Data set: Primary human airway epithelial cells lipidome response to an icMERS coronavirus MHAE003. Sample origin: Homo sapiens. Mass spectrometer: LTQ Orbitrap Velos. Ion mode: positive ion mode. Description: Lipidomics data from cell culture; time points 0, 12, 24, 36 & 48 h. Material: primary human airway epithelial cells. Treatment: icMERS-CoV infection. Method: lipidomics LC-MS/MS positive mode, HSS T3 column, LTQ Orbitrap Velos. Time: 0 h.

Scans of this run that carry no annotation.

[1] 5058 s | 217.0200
116.1548  5; 143.1229  14; 151.1958  5;
155.1568  19; 156.0561  21; 157.1527  100;
158.1263  27; 173.1812  26; 174.1577  18;
175.9354  35; 182.0808  16; 184.1562  6;
188.1854  8; 200.1316  41

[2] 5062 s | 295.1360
180.2328  21; 181.2233  25; 193.1771  6;
220.2707  9; 221.2543  5; 235.2343  15;
237.0438  5; 238.2616  100; 239.0219  4;
263.3229  4; 277.3305  62

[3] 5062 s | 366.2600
116.0938  14; 127.0363  15; 154.1200  100;
170.1246  18; 194.2428  14; 212.1973  17;
265.2291  16; 268.3005  29; 284.3002  15;
324.3116  16; 335.8248  14; 348.2095  18;
348.3057  17

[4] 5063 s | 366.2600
179.2107  8; 227.2430  9; 249.2701  8;
279.2740  28; 281.2526  15; 282.8274  11;
288.3132  21; 297.2336  16; 306.2683  100;
308.3117  48; 309.2362  35; 320.3823  13;
322.3145  9; 323.2317  32; 324.3701  53;
325.2730  9; 329.9411  22; 339.2993  19

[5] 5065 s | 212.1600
108.1259  11; 126.0458  46; 136.1176  6;
141.1569  9; 155.1440  100; 155.9773  14;
168.1894  7; 171.0931  7

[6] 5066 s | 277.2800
132.1525  28; 133.0119  5; 146.1519  100;
217.2643  9; 231.2529  4; 259.2690  18;
260.2826  10

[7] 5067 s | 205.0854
97.8558  17; 120.9663  54; 148.1117  100;
163.0125  81; 181.8300  18; 188.1432  63

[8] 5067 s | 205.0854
55.9412  21; 146.1822  67; 146.9979  49;
152.1709  34; 164.0730  100; 188.0234  80;
189.1017  78

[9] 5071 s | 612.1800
149.0446  13; 221.0838  22; 223.0807  10;
239.0944  11; 241.0924  6; 281.0507  8;
283.0476  7; 285.0095  12; 287.0057  8;
299.0612  12; 300.0618  7; 301.0580  12;
355.0695  59; 356.0699  35; 357.0671  100;
402.9828  7; 417.0345  14; 420.9937  7

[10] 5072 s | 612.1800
283.3053  9; 355.1788  58; 356.2023  36;
357.1870  100; 371.2529  5; 373.2343  5;
527.4625  7; 554.4808  6; 579.4033  8;
593.8421  10; 594.6392  12; 595.5327  15

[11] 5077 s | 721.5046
184.1711  68; 559.6946  14; 575.5090  15;
578.6410  15; 580.7455  15; 595.5381  49;
597.6779  31; 603.7847  14; 636.3278  47;
637.3709  13; 660.5747  13; 661.5651  36;
663.7772  29; 678.8232  21; 685.5066  21;
702.9087  60; 703.8278  100; 704.8762  29

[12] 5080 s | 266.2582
113.1492  7; 126.1584  7; 152.1708  18;
153.0282  4; 166.1608  49; 180.2120  100;
181.0500  11; 207.2312  6; 209.2388  85;
248.2964  16; 249.2430  8

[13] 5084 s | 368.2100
132.1763  100; 308.2749  5; 351.3588  5

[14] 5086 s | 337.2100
139.1305  5; 140.9445  7; 153.0545  6;
179.1706  9; 181.1770  7; 193.1998  6;
235.1625  12; 237.2918  5; 253.2614  14;
255.1713  8; 277.2585  24; 278.0259  10;
279.1811  21; 281.3045  5; 295.2296  14;
303.3206  5; 309.3456  6; 319.2964  100

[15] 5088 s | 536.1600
149.0448  37; 167.0554  14; 221.0841  8;
223.0634  10; 239.0950  5; 281.0511  53;
299.0617  100; 320.9190  8; 322.9146  4;
341.0172  7; 344.9761  11; 359.0284  15;
415.0363  55; 417.8568  19; 451.8625  6;
476.8699  49; 503.1071  11

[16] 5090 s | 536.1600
281.1895  21; 503.3007  42; 517.7263  6;
518.7022  11; 519.3419  100

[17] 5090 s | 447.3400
137.1331  6; 146.8998  5; 146.9665  6;
149.0232  100; 168.9886  7; 184.9848  6;
235.1400  18; 274.7430  6; 311.8957  6;
328.1480  6; 361.0256  16; 389.0643  6;
417.4566  7

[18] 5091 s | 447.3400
99.0776  15; 141.1614  68; 287.2112  6;
289.3059  100; 307.3810  36; 307.9855  4;
362.1927  4; 363.2123  6; 387.3182  10;
389.3432  15; 429.5224  31; 431.1442  56

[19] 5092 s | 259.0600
163.1059  8; 167.0582  5; 171.0959  14;
185.2174  76; 200.2193  18; 213.2476  4;
218.0606  5; 241.2802  100

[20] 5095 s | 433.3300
98.9842  100; 208.9530  22; 210.9500  29;
320.9177  5; 322.9174  5

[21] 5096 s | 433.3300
141.0110  11; 154.1533  7; 209.0882  7;
211.0948  15; 235.2560  13; 238.9859  6;
275.2127  24; 289.3631  18; 293.3325  9;
319.0940  20; 321.0112  100; 322.0309  14;
323.0439  78; 345.2884  9; 373.3597  15;
375.3295  19; 415.4313  79; 416.3816  33

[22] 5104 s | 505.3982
238.2596  4; 283.2289  4; 389.1020  7;
404.7993  5; 405.7324  5; 419.4161  5;
420.3939  7; 421.2353  24; 445.3993  29;
446.2965  10; 447.4612  22; 448.4733  9;
461.5149  6; 463.1646  10; 467.1384  5;
487.6548  100; 488.5653  8; 497.1582  12

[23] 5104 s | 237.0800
116.9680  36; 195.0358  100; 237.0828  12

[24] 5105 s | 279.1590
149.1079  16; 205.1100  100

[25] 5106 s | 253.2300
138.0980  48; 140.1859  21; 154.1989  33;
195.2316  12; 196.2178  91; 197.0343  5;
235.2953  100; 236.2878  64

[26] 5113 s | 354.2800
103.0859  100; 118.1510  37; 175.1592  85;
337.3425  50

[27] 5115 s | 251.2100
117.1287  8; 121.0849  7; 123.1625  5;
124.1159  43; 132.1338  8; 134.1633  11;
139.1839  27; 140.0677  7; 151.1404  8;
166.1699  4; 191.1750  55; 209.2052  19;
233.2956  100; 234.2851  44; 235.1969  6

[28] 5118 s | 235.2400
135.1379  14; 138.1192  100; 138.8842  10;
148.1259  9; 149.1418  5; 163.1749  7;
167.0954  5; 193.1211  99; 218.2562  22

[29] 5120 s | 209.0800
149.0764  66; 149.9727  7; 152.1786  24;
167.1329  33; 191.1425  100; 192.1837  5

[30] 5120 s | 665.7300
352.3933  13; 353.3964  4; 356.3882  2;
646.7212  6; 647.7255  4; 665.7358  100
